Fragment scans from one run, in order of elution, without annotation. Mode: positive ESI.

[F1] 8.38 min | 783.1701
124.9977; 37
135.0026; 25
146.9772; 101
148.0058; 184
158.9625; 20
174.9578; 25
176.0317; 20
184.0732; 999
185.0707; 36
216.9214; 40
226.9525; 27
242.9414; 30
310.9294; 28
378.9084; 31
462.2571; 26
464.2912; 21
486.2622; 323
487.2643; 50
504.2575; 67
504.2803; 69
505.2845; 23
522.2700; 20
526.1846; 32
526.2538; 79
527.2586; 44
528.2673; 30
576.5010; 20
598.4800; 24
599.4979; 52
600.5019; 22
661.4962; 42
723.4776; 24
768.5191; 22
769.5271; 26
781.2191; 58
783.1682; 936

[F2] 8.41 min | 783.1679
104.1078; 18
146.9804; 146
148.0048; 179
158.9681; 19
184.0748; 999
185.0775; 27
187.9925; 16
200.9512; 32
226.9515; 44
242.9386; 31
252.8803; 19
310.9318; 30
314.9926; 16
336.9247; 17
361.2477; 14
378.9268; 24
462.2616; 14
464.2618; 14
467.2665; 17
486.2608; 259
487.2257; 25
487.2602; 26
504.2706; 47
514.9114; 17
526.2535; 77
527.2534; 39
577.5325; 20
661.4608; 16
661.5154; 53
722.4807; 17
723.5007; 16
768.5261; 20
781.0982; 22
781.1873; 37
781.2272; 48
783.1742; 149

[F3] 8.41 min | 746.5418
105.0697; 35
132.9896; 34
135.0048; 70
135.1072; 35
158.9663; 91
177.1037; 39
184.0741; 999
185.0552; 54
185.0808; 49
189.1659; 54
200.9519; 371
201.1673; 90
208.0635; 81
211.1223; 47
216.9191; 40
226.9508; 109
244.9765; 45
252.8758; 42
270.9614; 74
274.9177; 37
301.9493; 34
302.1505; 79
323.8486; 34
336.9214; 88
339.2665; 81
361.3687; 36
404.9182; 39
463.8081; 36
464.2809; 101
465.2715; 34

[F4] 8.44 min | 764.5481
107.0866; 34
148.0046; 78
158.9660; 47
161.1350; 35
174.9543; 35
175.1429; 34
184.0717; 999
185.0791; 119
189.1583; 36
192.0024; 32
200.9561; 33
201.1444; 75
201.1703; 90
203.1442; 59
208.0706; 50
215.1791; 84
222.0819; 35
226.9598; 61
229.1608; 32
270.9790; 58
297.2326; 41
297.2618; 29
302.1435; 40
314.1408; 44
316.1294; 33
321.2662; 29
339.2630; 98
340.2731; 43
404.8942; 31
422.9444; 31
464.2283; 39
464.2784; 277
465.2775; 51
466.2847; 35
486.2609; 98
487.2483; 85

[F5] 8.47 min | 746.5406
126.0212; 40
135.0085; 41
135.1242; 35
145.0889; 35
146.9827; 40
149.1335; 41
158.9635; 55
162.1350; 47
175.1548; 41
184.0736; 999
185.0728; 53
186.0777; 48
189.1690; 52
200.9505; 282
201.1746; 47
208.0648; 37
215.1776; 41
217.1612; 38
218.9248; 61
226.9501; 96
236.0943; 43
245.1741; 69
248.1066; 36
270.9818; 97
302.1354; 42
321.2662; 38
336.9315; 72
352.9129; 36
382.2074; 46
464.2126; 66
464.2839; 121
466.2639; 47
606.5531; 36

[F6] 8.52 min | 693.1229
135.0069; 215
148.9458; 101
158.9693; 280
184.0695; 313
200.9579; 365
216.8985; 177
216.9249; 540
218.9209; 148
226.9525; 845
422.2206; 102
691.1656; 999

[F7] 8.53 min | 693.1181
146.9874; 43
158.9615; 59
158.9952; 49
184.0734; 147
187.0663; 45
200.9553; 70
216.9225; 205
218.8860; 73
218.9180; 96
226.9489; 295
242.9350; 48
284.8374; 58
294.9330; 47
321.1386; 61
546.8353; 61
566.2654; 43
691.0581; 52
691.1595; 220
693.1150; 999

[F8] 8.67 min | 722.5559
174.9556; 31
184.0751; 204
200.9531; 98
216.8962; 31
216.9198; 52
226.9510; 79
242.9501; 52
244.9748; 86
252.8763; 41
287.9627; 24
294.9355; 26
343.7958; 27
363.8618; 27
380.9304; 32
392.7945; 24
404.8593; 24
722.5545; 999

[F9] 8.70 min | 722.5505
135.0031; 42
158.9422; 59
158.9676; 55
174.9435; 80
184.0716; 320
200.9514; 110
216.9191; 48
226.9248; 89
226.9505; 145
242.9463; 102
244.9677; 74
248.8702; 78
268.9527; 43
309.1663; 46
463.2505; 38
542.4979; 46
557.4327; 42
566.8093; 40
722.5541; 999

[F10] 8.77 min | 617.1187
128.9493; 35
135.0054; 65
148.9822; 37
158.9631; 37
176.0692; 34
200.9378; 36
216.9227; 111
226.9500; 41
270.1180; 37
274.9722; 29
286.9081; 33
299.0619; 67
301.0523; 42
480.2817; 28
540.0117; 29
617.1193; 999

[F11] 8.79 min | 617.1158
135.0012; 35
163.9125; 22
200.9566; 21
206.8882; 24
208.8894; 22
216.9190; 77
218.9211; 24
226.0334; 50
226.9085; 29
226.9553; 75
250.9196; 23
284.8206; 29
289.0015; 22
352.9504; 21
353.9155; 26
356.0738; 27
614.1486; 25
617.1193; 999

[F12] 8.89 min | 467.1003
106.9697; 50
134.9988; 58
158.9673; 39
201.1318; 41
337.2297; 50
467.1034; 999

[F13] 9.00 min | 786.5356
135.0029; 21
146.9809; 26
148.0001; 25
158.9602; 38
184.0733; 999
185.0776; 72
200.9486; 47
206.8882; 19
216.9252; 46
226.9535; 111
241.0605; 20
242.9325; 31
244.9719; 19
336.9299; 18
378.9193; 27
380.9558; 20
486.2527; 77
487.2473; 32
488.2480; 18
504.2656; 18
505.2968; 24
514.7944; 21
514.9002; 32
662.5209; 24
770.5237; 20
782.0975; 20
782.1959; 61
783.0776; 61
783.1844; 766
783.5116; 24
783.9253; 22
784.0281; 30
784.1824; 583
784.4862; 26
784.6036; 36
784.9830; 22

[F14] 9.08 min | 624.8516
99.9984; 20
125.9904; 21
134.9988; 21
158.9653; 120
176.0596; 21
200.9512; 58
204.9815; 20
216.9256; 108
218.9169; 51
226.9509; 165
287.9468; 24
289.9335; 25
290.9214; 23
291.9413; 23
331.9330; 23
331.9622; 32
351.9548; 39
353.9561; 30
393.9533; 48
413.9741; 39
415.9733; 36
455.9991; 53
475.9900; 36
477.9767; 90
539.9175; 25
539.9802; 137
540.0072; 160
557.9905; 29
558.0331; 30
558.4823; 125
559.0236; 32
559.4832; 32
621.8721; 37
622.0248; 999
622.9097; 22
623.0364; 237

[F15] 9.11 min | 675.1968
190.9252; 49
200.8939; 51
200.9523; 999
206.8971; 55
216.8796; 57
216.9266; 203
218.9135; 47
226.9550; 179
233.0071; 46
270.9812; 163
301.0698; 45
336.9308; 206
339.0835; 57
404.9209; 53
469.0421; 57
604.5230; 50
672.5873; 45
673.4887; 57
673.5226; 59
675.2006; 670

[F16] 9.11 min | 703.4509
158.9633; 344
184.0696; 241
184.8885; 60
200.9503; 98
216.9222; 57
218.9224; 49
226.9499; 999
227.9619; 65
252.8688; 49
296.2049; 57
298.0254; 95
302.9417; 47
362.8543; 47
362.9318; 111
430.8361; 50
443.3470; 86
576.4990; 93
660.1329; 49
700.5508; 56
703.4612; 526

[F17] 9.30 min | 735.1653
135.0040; 72
158.9635; 93
176.0535; 40
200.9519; 283
216.9239; 85
226.9533; 217
227.9305; 51
264.1697; 37
270.9837; 77
310.9232; 39
357.0762; 51
392.8799; 37
404.9120; 54
410.8489; 42
417.0485; 37
421.2274; 46
433.3068; 47
516.7678; 38
536.8296; 40
609.4102; 46
732.5712; 62
735.1669; 999

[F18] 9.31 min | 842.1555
158.9586; 177
164.9252; 106
200.9503; 408
205.1052; 72
216.9235; 234
218.9226; 71
226.9277; 228
226.9519; 903
228.9492; 114
242.9441; 71
244.9779; 81
268.9613; 68
299.1299; 72
314.8880; 77
336.9288; 83
362.9285; 246
365.9858; 66
413.2072; 63
413.8895; 73
421.2300; 86
430.8668; 113
431.9165; 67
436.8853; 83
518.9654; 69
613.4431; 64
652.3417; 64
721.4797; 67
839.2046; 98
840.2341; 68
842.1566; 999

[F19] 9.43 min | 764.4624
158.9640; 999
159.9372; 24
159.9606; 40
160.9702; 19
184.0724; 24
218.9179; 23
222.9763; 32
226.9502; 605
227.9531; 24
234.1572; 22
560.3698; 35
560.4931; 388
561.4483; 40
561.5031; 152
562.5336; 47

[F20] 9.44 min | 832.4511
158.9641; 413
159.9678; 25
176.9740; 16
184.0689; 12
200.9489; 15
216.9218; 41
218.9229; 20
226.7838; 10
226.8756; 15
226.9496; 999
227.9561; 55
294.9367; 44
420.8841; 12
560.4357; 48
560.4966; 155
561.5005; 63
562.4798; 10
562.5169; 14

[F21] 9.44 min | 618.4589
125.9825; 36
216.9060; 50
226.9515; 61
279.8669; 38
331.9584; 51
351.9601; 56
393.9308; 49
393.9906; 41
395.9462; 38
413.9657; 69
455.9807; 50
475.9839; 56
539.9952; 185
550.9586; 36
560.4293; 149
560.4995; 999
561.4146; 47
561.4996; 319
562.4918; 48

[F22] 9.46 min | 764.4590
116.9927; 26
158.9634; 999
178.1227; 26
184.0710; 43
200.9544; 57
216.9189; 60
218.9150; 56
226.8831; 22
226.9520; 495
227.9552; 22
228.9554; 26
354.8911; 32
421.2357; 23
476.2867; 28
494.2768; 44
560.4985; 232
561.4388; 30
561.5028; 100
562.4714; 31
562.5147; 23
570.3728; 21
698.6751; 29

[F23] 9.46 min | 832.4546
135.0030; 14
143.9379; 11
158.9633; 417
159.9615; 17
184.0721; 12
200.9579; 19
216.9199; 23
218.9198; 17
220.9289; 13
226.9507; 999
227.9505; 41
228.9447; 24
294.9381; 49
301.0161; 11
352.8976; 13
362.9326; 16
476.2861; 12
560.5010; 194
561.5035; 49
562.5026; 20
698.6461; 22
760.5417; 17

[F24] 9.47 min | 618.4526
120.9806; 57
184.9630; 55
200.9531; 83
216.9165; 55
217.0704; 55
218.9235; 87
226.9400; 67
226.9579; 67
245.9488; 58
246.9198; 61
328.8755; 54
329.9734; 53
331.9553; 78
333.2239; 55
353.9622; 70
393.9337; 64
393.9633; 97
421.1088; 52
476.0006; 73
525.4380; 53
539.9661; 87
540.0071; 248
558.0182; 114
560.3652; 68
560.4981; 999
561.4938; 226
616.5018; 76

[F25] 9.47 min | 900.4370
149.0199; 15
158.9634; 367
175.1103; 14
185.0762; 14
200.9559; 17
216.9072; 38
218.9194; 16
226.9493; 999
227.9576; 17
270.9712; 24
294.9380; 57
336.9170; 15
352.8970; 22
354.8842; 36
362.9178; 19
363.9349; 16
364.8345; 14
365.1465; 15
415.1790; 15
420.8704; 22
560.3812; 17
560.4987; 157
561.4267; 25
561.4957; 34
562.4461; 15
562.4968; 46
655.8979; 14
777.6372; 13

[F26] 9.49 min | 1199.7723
216.9245; 24
226.9074; 18
226.9343; 25
226.9547; 39
239.0968; 17
391.8882; 18
420.8985; 17
430.9147; 31
507.0387; 17
549.0051; 17
560.4901; 18
658.7870; 17
714.6554; 18
1197.6313; 18
1197.7526; 145
1199.7750; 999

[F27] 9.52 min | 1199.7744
158.9629; 13
206.8968; 12
219.1838; 17
226.9316; 15
239.0947; 12
294.9514; 13
362.9217; 19
430.9161; 16
518.9980; 12
729.2919; 21
731.4117; 12
735.1734; 11
1197.6696; 16
1197.7834; 34
1199.7844; 999

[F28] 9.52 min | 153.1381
96.0794; 170
110.0947; 55
112.1042; 55
125.1097; 60
138.1194; 49
153.1411; 999

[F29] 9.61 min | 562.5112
135.0056; 33
158.9655; 60
184.8889; 42
206.8915; 35
216.9292; 49
226.9540; 34
237.1948; 35
248.9934; 57
258.9258; 45
262.2535; 42
264.2662; 39
494.2861; 70
495.2623; 34
559.4033; 32
559.4550; 32
559.5059; 55
560.3557; 55
560.3994; 55
560.4991; 376
562.5110; 999

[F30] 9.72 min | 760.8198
158.9647; 369
184.0750; 340
200.9527; 112
206.8954; 80
216.9210; 439
218.9145; 259
226.8849; 44
226.9509; 999
227.9532; 87
252.8708; 42
270.9756; 102
284.9060; 46
286.9205; 44
294.9390; 154
299.1285; 47
336.9243; 85
352.8903; 256
354.8965; 118
362.9218; 70
420.8808; 53
422.8416; 40
422.8833; 46
430.9083; 94
456.3062; 38
472.8863; 43
758.5964; 42

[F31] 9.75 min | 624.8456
125.9928; 44
158.9634; 183
200.9558; 44
211.0922; 29
216.9213; 259
217.0923; 26
218.0305; 28
218.9146; 121
226.9515; 444
243.9392; 30
250.9300; 28
290.9479; 39
294.9369; 43
299.1235; 31
331.9479; 38
352.8817; 36
393.9793; 51
415.9295; 29
420.8839; 30
421.2360; 28
476.0040; 43
477.9711; 77
479.0014; 31
539.9995; 127
541.0341; 26
558.0042; 67
560.2515; 34
560.4633; 49
560.5042; 36
621.5010; 51
621.8463; 42
621.8846; 62
621.9374; 102
622.0287; 999
622.9370; 41
623.0366; 233

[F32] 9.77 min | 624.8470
135.0058; 51
158.9330; 40
158.9656; 118
200.9515; 79
206.8947; 31
208.9624; 27
216.8518; 27
216.9205; 257
218.9246; 108
226.9531; 410
227.9602; 39
284.8976; 29
288.9459; 31
294.9254; 31
298.0331; 60
331.9725; 39
352.9054; 43
353.9607; 45
373.9545; 27
393.9716; 37
457.9440; 26
476.0009; 49
477.9649; 44
510.2950; 27
540.0034; 135
540.9940; 57
558.0154; 58
559.0336; 39
559.4732; 27
560.4998; 37
621.4301; 31
621.5076; 38
621.8005; 31
621.8673; 31
622.0312; 999
623.0263; 134

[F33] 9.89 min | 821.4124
97.0654; 14
156.1392; 20
157.0828; 33
158.1533; 15
158.9641; 20
200.9487; 25
216.9234; 70
218.9188; 28
226.9539; 92
255.1034; 15
270.9836; 23
282.2709; 31
284.9853; 14
342.8710; 20
342.9341; 15
352.9044; 20
410.8343; 16
483.0120; 13
638.6018; 16
639.6028; 17
685.2487; 25
685.4343; 999
686.4366; 430
687.3654; 22
687.4320; 110
688.3883; 21
688.4511; 18
704.2831; 13

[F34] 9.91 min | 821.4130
96.0842; 18
136.0061; 18
155.1130; 26
158.0969; 22
158.1565; 30
158.1891; 19
158.9713; 21
200.9525; 27
216.8900; 25
216.9223; 82
218.9265; 33
226.9479; 122
264.2685; 19
270.9749; 23
282.2828; 20
344.8302; 19
344.8647; 19
354.8847; 21
420.8645; 20
420.8969; 22
421.2287; 35
422.2408; 18
498.9076; 18
552.2273; 26
588.2681; 18
638.5998; 21
656.6449; 23
685.2290; 25
685.4325; 999
686.2229; 31
686.3499; 39
686.4431; 406
687.4510; 110
688.3029; 21
688.4288; 34
703.4340; 22

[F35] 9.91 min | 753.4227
158.9602; 66
200.9551; 84
216.9217; 338
218.9231; 194
226.9538; 319
270.9773; 49
272.9848; 43
278.9618; 38
284.9083; 48
286.9035; 45
361.3188; 38
410.8621; 40
412.8485; 62
588.5242; 61
685.2413; 80
685.4377; 999
686.4461; 410
687.4401; 119
726.4648; 92

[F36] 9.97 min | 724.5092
134.9993; 13
216.9217; 12
226.9493; 36
495.2558; 13
588.5271; 203
589.5306; 77
590.5381; 20
685.1895; 23
685.4346; 999
686.4345; 371
687.4407; 53

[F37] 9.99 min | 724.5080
158.9683; 18
190.9254; 14
200.9522; 10
216.9172; 28
218.9175; 11
226.9517; 50
260.9502; 11
270.9815; 11
352.9027; 11
551.3293; 11
588.4539; 42
588.5286; 254
589.5344; 101
590.5387; 41
607.3872; 13
685.2099; 20
685.3035; 58
685.4338; 999
686.2157; 11
686.4404; 350
687.4385; 80
703.4484; 16
704.4643; 11

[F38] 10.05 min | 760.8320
158.9640; 257
174.1359; 50
176.0619; 55
184.0733; 174
200.9574; 133
216.9227; 504
218.8841; 79
218.9236; 209
226.9529; 999
227.9523; 141
280.9428; 41
284.9024; 50
294.9253; 59
336.9083; 66
352.8454; 59
352.8967; 116
353.8997; 42
354.8427; 74
354.9016; 111
362.8496; 50
362.9279; 121
365.1194; 52
420.8782; 107
421.2346; 60
430.9051; 127
690.6028; 41
757.5923; 58

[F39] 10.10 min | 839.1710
135.0009; 35
146.9902; 13
158.9617; 64
200.9506; 20
216.9270; 34
223.0601; 24
225.0425; 17
226.8680; 16
226.9525; 532
227.9637; 14
239.0904; 21
270.9392; 16
294.9082; 25
294.9323; 40
299.0643; 21
300.0610; 26
354.9781; 15
355.0711; 28
356.0689; 33
357.0690; 20
358.0698; 16
360.0003; 22
362.8741; 27
362.9305; 116
363.9347; 25
371.0983; 15
375.0753; 18
404.9027; 16
421.2292; 15
430.0572; 18
430.9170; 132
437.1737; 22
447.1108; 21
498.8762; 16
498.9069; 19
839.1729; 999

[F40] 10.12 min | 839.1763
158.9643; 85
186.9068; 13
200.9566; 16
216.8934; 14
224.0583; 15
225.0396; 24
226.0477; 19
226.9514; 492
227.9467; 37
234.9340; 13
259.8842; 13
270.9734; 23
280.8641; 15
285.0009; 29
286.0093; 16
287.0019; 19
289.1553; 13
294.9280; 39
296.0125; 15
298.9095; 16
299.0306; 18
299.0632; 51
300.0259; 19
301.0601; 19
303.0139; 13
312.0338; 15
355.0649; 42
356.0652; 29
360.0199; 15
362.9261; 184
371.0993; 21
394.8843; 14
404.8829; 13
430.9138; 45
498.9041; 29
839.1729; 999

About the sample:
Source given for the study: animalia
Acquired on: maXis
Preparation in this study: Bile extracts, positive mode LC-MS/MS on a Bruker maXis instrument.
Method: positive mode LC-MS/MS, maXis
Material: bile
Title: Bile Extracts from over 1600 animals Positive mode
